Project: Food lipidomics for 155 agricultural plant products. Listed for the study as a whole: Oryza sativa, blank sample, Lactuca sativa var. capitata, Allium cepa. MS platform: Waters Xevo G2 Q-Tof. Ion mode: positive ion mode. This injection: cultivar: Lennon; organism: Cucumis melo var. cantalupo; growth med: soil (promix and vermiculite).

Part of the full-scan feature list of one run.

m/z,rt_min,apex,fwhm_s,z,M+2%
188.956,0.05,7.3e2,3,-,-
155.975,0.05,3.7e2,2,-,-
196.995,0.06,4.7e2,1,-,-
169.131,0.06,5.1e2,2,-,-
171.145,0.09,9.1e2,3,-,-
149.931,0.10,9.4e2,12,-,-
190.958,0.10,6.6e2,4,-,-
114.093,0.10,3.7e2,2,-,-
153.127,0.10,4.0e2,1,-,-
144.980,0.11,7.7e2,2,-,-
128.106,0.11,5.5e2,3,-,-
197.000,0.12,5.3e2,7,-,-
199.168,0.12,3.5e2,4,-,-
188.961,0.13,6.2e2,4,-,-
171.149,0.13,7.5e2,5,-,-
182.986,0.15,4.3e2,5,-,-
149.934,0.16,5.4e2,3,-,-
170.128,0.17,8.8e2,8,-,-
182.982,0.18,5.0e2,1,-,-
183.143,0.18,3.4e2,2,-,-
125.075,0.19,3.6e2,2,-,-
217.104,0.19,4.9e2,2,-,-
213.184,0.20,4.4e2,3,-,-
142.121,0.21,4.4e2,2,-,-
188.958,0.22,7.0e2,5,-,-
197.003,0.22,5.3e2,3,-,-
199.174,0.22,3.7e2,2,-,-
247.041,0.23,1.3e3,1,-,-
453.104,0.23,6.1e2,3,-,-
171.148,0.24,1.4e3,21,-,-
787.205,0.25,1.3e3,6,1,-
441.151,0.25,1.2e3,4,-,-
184.083,0.25,9.5e2,4,-,-
276.072,0.25,3.8e2,1,-,-
771.211,0.26,1.2e3,6,1,-
431.109,0.26,1.0e3,4,-,-
156.041,0.26,8.9e2,3,-,-
118.087,0.26,8.7e2,4,-,-
742.214,0.26,6.8e2,6,-,-
177.052,0.26,6.3e2,6,-,-
165.053,0.26,3.5e2,6,-,-
617.204,0.26,1.3e3,6,-,-
343.125,0.26,1.3e3,3,-,-
449.110,0.26,1.3e3,11,-,-
170.066,0.26,1.3e3,6,-,-
259.023,0.26,1.2e3,5,-,-
163.039,0.26,8.6e2,7,-,-
183.185,0.26,8.1e2,5,-,-
633.118,0.26,7.4e2,5,-,-
203.140,0.26,7.4e2,5,-,-
433.109,0.26,7.4e2,7,1,-
577.177,0.26,6.2e2,6,-,-
127.039,0.26,5.7e2,6,-,-
145.051,0.26,3.7e2,4,-,-
265.015,0.26,3.5e2,3,-,-
565.228,0.27,1.7e3,7,1,-
795.169,0.27,1.1e3,7,-,-
761.335,0.27,1.1e3,5,-,-
779.163,0.27,7.9e2,4,-,-
130.158,0.27,7.7e2,3,-,-
171.026,0.27,6.4e2,2,-,-
155.152,0.27,6.2e2,5,-,-
371.147,0.27,6.2e2,6,-,-
339.108,0.27,5.8e2,7,-,-
433.116,0.27,5.4e2,7,1,-
249.098,0.27,5.3e2,6,-,-
359.097,0.27,4.8e2,3,-,-
335.112,0.27,3.6e2,5,-,-
305.065,0.29,1.5e3,2,-,-
235.080,0.29,9.0e2,6,-,-
547.216,0.29,8.7e2,7,-,-
207.136,0.29,8.5e2,7,-,-
225.151,0.29,7.5e2,8,-,-
205.123,0.29,7.1e2,5,-,-
135.101,0.29,6.0e2,4,-,-
115.040,0.29,3.3e2,5,-,-
743.365,0.30,1.4e3,9,-,-
643.348,0.30,1.3e3,7,1,-
269.132,0.30,9.8e2,6,-,-
209.153,0.30,5.7e2,10,-,-
143.033,0.30,5.1e2,4,-,-
270.121,0.30,5.0e2,6,-,-
613.169,0.30,3.6e2,8,-,-
305.170,0.32,1.3e3,8,-,-
209.118,0.32,6.6e2,4,-,-
238.091,0.32,5.6e2,6,-,-
580.252,0.32,3.4e2,7,-,-
165.103,0.33,8.7e2,6,-,-
197.116,0.33,8.0e2,8,-,-
211.130,0.33,6.4e2,5,-,-
173.116,0.33,5.3e2,4,-,-
213.111,0.33,4.1e2,8,-,-
183.103,0.33,3.3e2,8,-,-
187.097,0.33,3.2e2,5,-,-
225.147,0.35,9.3e2,8,-,-
752.408,0.35,6.3e2,6,-,-
780.447,0.35,6.0e2,8,-,-
227.161,0.35,5.6e2,8,-,-
257.135,0.35,3.5e2,6,-,-
155.104,0.36,8.6e2,10,-,-
170.127,0.36,6.6e2,4,-,-
779.437,0.36,3.9e2,6,-,-
111.084,0.36,3.6e2,6,-,-
181.120,0.36,3.5e2,5,-,-
180.100,0.38,5.9e2,5,-,-
195.138,0.38,4.4e2,12,-,-
149.020,0.38,4.2e2,6,-,-
173.112,0.38,3.9e2,8,-,-
722.397,0.40,4.8e2,8,-,-
197.001,0.40,4.2e2,8,-,-
335.196,0.40,3.3e2,7,-,-
604.383,0.41,1.3e3,7,-,-
617.379,0.44,1.1e3,9,-,-
581.308,0.44,7.1e2,5,-,-
619.403,0.44,6.6e2,10,-,-
291.192,0.44,4.9e2,10,-,-
199.130,0.46,4.8e2,16,-,-
170.129,0.47,6.2e2,11,-,-
632.389,0.47,4.7e2,9,1,-
618.402,0.49,1.3e3,9,-,-
149.025,0.49,4.6e2,9,-,-
618.370,0.49,3.4e2,5,-,-
559.317,0.51,6.2e2,3,-,-
177.053,0.51,3.8e2,6,-,-
197.154,0.54,3.5e2,2,-,-
207.164,0.54,3.3e2,4,-,-
773.184,0.54,1.2e3,2,-,-
147.934,0.54,8.2e2,2,-,-
197.002,0.55,5.2e2,4,-,-
204.138,0.55,3.4e2,6,-,-
144.981,0.56,6.1e2,11,-,-
268.192,0.57,9.2e2,6,-,-
188.959,0.57,6.7e2,3,-,-
590.369,0.57,4.6e2,1,-,-
257.190,0.57,4.0e2,2,-,-
155.975,0.57,3.6e2,4,-,-
664.415,0.57,5.2e2,3,-,-
249.205,0.58,1.4e3,8,1,-
199.168,0.59,4.6e2,4,-,-
201.118,0.59,4.8e2,2,-,-
251.182,0.59,4.8e2,2,-,-
293.215,0.59,3.3e2,5,-,-
270.199,0.60,4.2e2,3,-,-
170.155,0.61,3.3e2,2,-,-
275.199,0.62,7.0e2,4,-,-
167.108,0.62,3.5e2,2,-,-
270.205,0.64,7.2e2,3,-,-
170.135,0.64,4.5e2,3,-,-
190.958,0.64,1.0e3,5,-,-
169.131,0.64,5.5e2,3,-,-
225.195,0.64,1.1e3,8,-,-
774.190,0.64,4.1e2,1,-,-
155.972,0.65,3.2e2,1,-,-
144.982,0.65,5.4e2,2,-,-
182.983,0.65,4.4e2,2,-,-
171.152,0.66,7.9e2,2,-,-
190.954,0.67,1.1e3,2,-,-
293.206,0.67,4.6e2,2,-,-
118.081,0.67,4.2e2,3,-,-
149.930,0.68,8.0e2,8,-,-
773.199,0.68,5.1e2,2,-,-
128.108,0.68,3.5e2,5,-,-
149.934,0.70,7.8e2,2,-,-
169.136,0.70,3.6e2,5,-,-
170.128,0.70,6.7e2,8,-,-
213.148,0.70,6.1e2,7,-,-
773.189,0.70,4.0e2,6,-,-
217.108,0.72,3.7e2,2,-,-
185.118,0.73,3.4e2,1,-,-
288.290,0.73,8.9e2,3,-,-
190.951,0.73,5.5e2,1,-,-
144.981,0.73,5.5e2,6,-,-
199.167,0.73,4.7e2,3,-,-
275.202,0.74,3.6e2,2,-,-
181.120,0.74,3.4e2,10,-,-
147.931,0.75,1.1e3,18,-,-
182.986,0.76,4.5e2,2,-,-
288.287,0.76,9.3e2,2,-,-
218.153,0.76,1.3e3,6,-,-
190.955,0.76,5.3e2,3,-,-
114.091,0.76,3.5e2,2,-,-
202.121,0.77,1.2e3,3,1,-
128.109,0.78,3.2e2,4,-,-
118.087,0.78,5.1e2,1,-,-
155.116,0.79,3.6e2,3,-,-
169.133,0.79,4.2e2,2,-,-
207.153,0.80,4.5e2,2,-,-
188.957,0.81,1.2e3,4,-,-
182.984,0.82,3.8e2,6,-,-
149.023,0.83,4.4e2,3,-,-
196.998,0.83,7.3e2,4,-,-
288.288,0.84,1.1e3,10,-,-
269.185,0.84,4.1e2,2,-,-
773.191,0.84,3.3e2,2,-,-
227.062,0.84,9.4e2,3,-,-
190.959,0.84,6.4e2,7,-,-
227.065,0.85,8.8e2,5,-,-
293.211,0.86,4.2e2,3,-,-
188.958,0.87,7.6e2,2,-,-
351.255,0.87,5.7e2,3,-,-
139.123,0.87,3.9e2,1,-,-
149.931,0.88,9.5e2,12,-,-
190.955,0.88,8.1e2,4,-,-
197.004,0.88,7.4e2,3,-,-
170.128,0.88,6.9e2,6,-,-
293.208,0.88,4.6e2,1,-,-
169.129,0.88,3.8e2,5,-,-
147.931,0.90,9.1e2,9,-,-
209.190,0.90,4.4e2,7,-,-
155.975,0.90,3.4e2,2,-,-
171.144,0.91,8.1e2,1,-,-
217.110,0.91,4.6e2,2,-,-
277.214,0.91,3.7e2,4,-,-
349.237,0.91,6.8e2,2,-,-
267.189,0.92,5.5e2,1,-,-
199.166,0.92,4.8e2,5,-,-
169.136,0.92,4.6e2,3,-,-
135.116,0.92,3.4e2,5,-,-
301.212,0.92,5.4e2,2,-,-
170.124,0.92,5.3e2,1,-,-
293.201,0.92,4.9e2,3,-,-
171.143,0.95,4.2e2,3,-,-
227.164,0.95,8.6e2,7,-,-
190.957,0.96,7.0e2,4,-,-
207.158,0.97,4.1e2,4,-,-
391.286,0.98,3.3e2,2,-,-
111.092,0.98,3.3e2,1,-,-
197.002,0.99,6.2e2,5,-,-
294.205,1.00,1.4e3,2,-,-
774.457,1.00,5.3e2,2,-,-
293.211,1.00,4.9e2,2,-,-
772.432,1.00,5.1e2,2,-,-
183.145,1.00,4.1e2,2,-,-
149.935,1.01,8.8e2,2,-,-
773.183,1.03,4.3e2,4,-,-
155.974,1.03,4.2e2,4,-,-
197.005,1.03,5.6e2,1,-,-
147.932,1.03,8.0e2,2,-,-
295.211,1.03,6.2e2,3,-,-
772.448,1.03,4.1e2,2,-,-
170.128,1.04,7.2e2,3,-,-
169.132,1.04,4.6e2,5,-,-
188.959,1.05,8.1e2,15,-,-
277.179,1.05,5.7e2,6,-,-
197.000,1.05,4.0e2,2,-,-
144.986,1.05,5.3e2,1,-,-
294.208,1.06,1.2e3,3,-,-
221.119,1.06,1.2e3,7,-,-
149.024,1.06,4.2e2,3,-,-
203.110,1.07,4.0e2,6,-,-
213.187,1.07,3.5e2,2,-,-
790.472,1.07,3.4e2,2,-,-
170.132,1.08,9.5e2,5,-,-
171.153,1.08,6.7e2,4,-,-
149.931,1.08,8.3e2,3,-,-
170.133,1.09,7.5e2,5,-,-
183.146,1.10,3.9e2,2,-,-
309.223,1.11,6.1e2,2,-,-
151.123,1.11,3.9e2,2,-,-
128.109,1.11,3.7e2,4,-,-
170.128,1.11,8.2e2,7,-,-
144.981,1.11,3.3e2,2,-,-
241.202,1.11,3.2e2,1,-,-
190.959,1.12,7.8e2,6,-,-
169.135,1.12,6.1e2,2,-,-
149.024,1.12,4.2e2,2,-,-
199.176,1.12,3.4e2,3,-,-
149.933,1.13,8.1e2,10,-,-
213.189,1.13,3.6e2,4,-,-
147.934,1.13,8.0e2,11,-,-
353.261,1.13,5.9e2,1,-,-
316.322,1.15,5.6e2,1,-,-
155.974,1.15,3.6e2,5,-,-
144.985,1.15,4.2e2,6,-,-
275.196,1.16,3.6e2,2,-,-
301.217,1.17,4.2e2,4,-,-
190.957,1.18,9.8e2,3,-,-
297.201,1.18,3.3e2,3,-,-
197.003,1.19,4.4e2,7,-,-
167.101,1.19,6.5e2,2,-,-
182.987,1.19,3.5e2,3,-,-
170.132,1.19,8.9e2,2,-,-
278.219,1.19,4.4e2,2,-,-
147.932,1.20,7.4e2,3,-,-
373.252,1.20,4.0e2,4,-,-
353.271,1.20,5.1e2,3,-,-
391.268,1.20,3.9e2,1,-,-
207.160,1.21,3.8e2,2,-,-
772.445,1.21,3.3e2,4,-,-
316.321,1.21,5.8e2,2,-,-
171.131,1.21,3.9e2,2,-,-
188.961,1.22,7.5e2,4,-,-
149.926,1.22,4.0e2,3,-,-
351.252,1.22,3.3e2,3,-,-
151.121,1.22,3.7e2,2,-,-
217.102,1.23,6.6e2,2,-,-
128.108,1.23,6.1e2,4,-,-
373.258,1.23,3.7e2,3,-,-
114.095,1.24,3.3e2,2,-,-
293.211,1.24,9.5e2,5,-,-
316.326,1.25,5.4e2,3,-,-
301.216,1.25,4.0e2,4,-,-
161.065,1.25,8.8e2,2,-,-
310.132,1.25,3.5e2,1,-,-
181.124,1.26,4.1e2,1,-,-
149.931,1.26,8.2e2,2,-,-
275.201,1.26,9.1e2,7,-,-
199.128,1.26,4.8e2,2,-,-
391.267,1.26,4.6e2,3,-,-
235.049,1.26,4.5e2,6,-,-
601.415,1.27,3.7e2,4,1,-
207.154,1.27,3.3e2,2,-,-
171.152,1.28,8.4e2,6,-,-
167.037,1.28,4.0e2,3,-,-
227.202,1.28,3.3e2,1,-,-
190.955,1.28,5.8e2,2,-,-
199.173,1.30,3.9e2,3,-,-
105.002,1.30,9.4e2,6,-,-
171.148,1.30,8.4e2,4,-,-
311.120,1.30,4.8e2,6,-,-
209.078,1.30,4.7e2,2,-,-
150.032,1.30,4.1e2,2,-,-
519.328,1.31,1.1e3,2,1,-
149.932,1.31,8.2e2,13,-,-
209.083,1.31,7.6e2,6,-,-
317.292,1.31,6.4e2,3,-,-
267.173,1.31,5.5e2,2,-,-
211.111,1.31,3.7e2,1,-,-
476.270,1.31,3.5e2,2,-,-
265.142,1.32,6.1e2,5,-,-
156.137,1.32,3.3e2,1,-,-
150.029,1.32,4.7e2,2,-,-
205.089,1.33,1.1e3,4,-,-
235.045,1.33,4.3e2,2,-,-
167.032,1.33,4.3e2,2,-,-
383.257,1.34,5.8e2,2,-,-
281.164,1.34,3.9e2,4,-,-
317.287,1.34,5.6e2,3,-,-
195.127,1.34,4.2e2,2,-,-
128.108,1.35,6.2e2,2,-,-
144.988,1.36,4.3e2,1,-,-
171.137,1.36,3.9e2,2,-,-
213.188,1.36,3.5e2,3,-,-
519.323,1.36,1.3e3,4,1,-
255.243,1.36,3.3e2,1,-,-
476.278,1.37,8.7e2,3,-,-
188.959,1.37,1.3e3,3,-,-
601.425,1.39,6.3e2,4,-,-
227.204,1.40,3.8e2,3,-,-
171.151,1.40,8.7e2,5,-,-
316.323,1.41,6.2e2,4,-,-
476.269,1.41,4.6e2,3,-,-
147.938,1.41,3.5e2,2,-,-
712.501,1.41,4.5e2,2,-,-
207.165,1.41,3.2e2,1,-,-
190.960,1.42,5.8e2,3,-,-
171.130,1.42,4.5e2,2,-,-
187.130,1.42,3.4e2,2,-,-
197.008,1.42,3.2e2,2,-,-
147.928,1.42,5.6e2,2,-,-
618.448,1.42,3.7e2,2,-,-
199.175,1.43,7.1e2,1,-,-
600.413,1.44,3.8e2,2,-,-
118.086,1.44,4.0e2,2,-,-
872.532,1.44,1.1e3,2,-,-
519.327,1.45,1.2e3,5,1,-
213.183,1.46,3.8e2,4,-,-
600.421,1.47,4.1e2,2,-,-
197.001,1.47,4.3e2,5,-,-
258.115,1.47,3.4e2,3,-,-
599.409,1.47,3.4e2,2,-,-
688.499,1.47,3.4e2,2,-,-
190.959,1.48,8.3e2,6,-,-
149.024,1.48,6.5e2,4,-,-
296.233,1.48,3.8e2,1,-,-
227.205,1.48,3.6e2,1,-,-
169.133,1.49,4.9e2,6,-,-
277.217,1.49,1.3e3,7,1,-
199.172,1.49,8.4e2,3,-,-
602.426,1.49,8.2e2,3,-,-
618.426,1.50,6.6e2,3,-,-
498.315,1.50,4.0e2,2,-,-
170.132,1.51,9.3e2,5,-,-
144.984,1.51,3.7e2,2,-,-
188.955,1.51,7.8e2,2,-,-
771.476,1.51,3.6e2,1,-,-
147.933,1.52,1.1e3,4,-,-
295.227,1.52,8.9e2,3,-,-
600.406,1.52,4.1e2,2,-,-
872.536,1.52,3.2e2,2,-,-
279.232,1.52,7.4e2,4,-,-
311.260,1.52,3.4e2,1,-,-
354.273,1.53,6.2e2,2,-,-
353.268,1.53,1.4e3,5,-,-
279.226,1.53,1.1e3,1,-,-
171.150,1.53,8.8e2,11,-,-
199.168,1.53,6.5e2,2,-,-
533.354,1.53,3.8e2,5,-,-
532.343,1.54,1.1e3,2,-,-
171.132,1.54,4.7e2,2,-,-
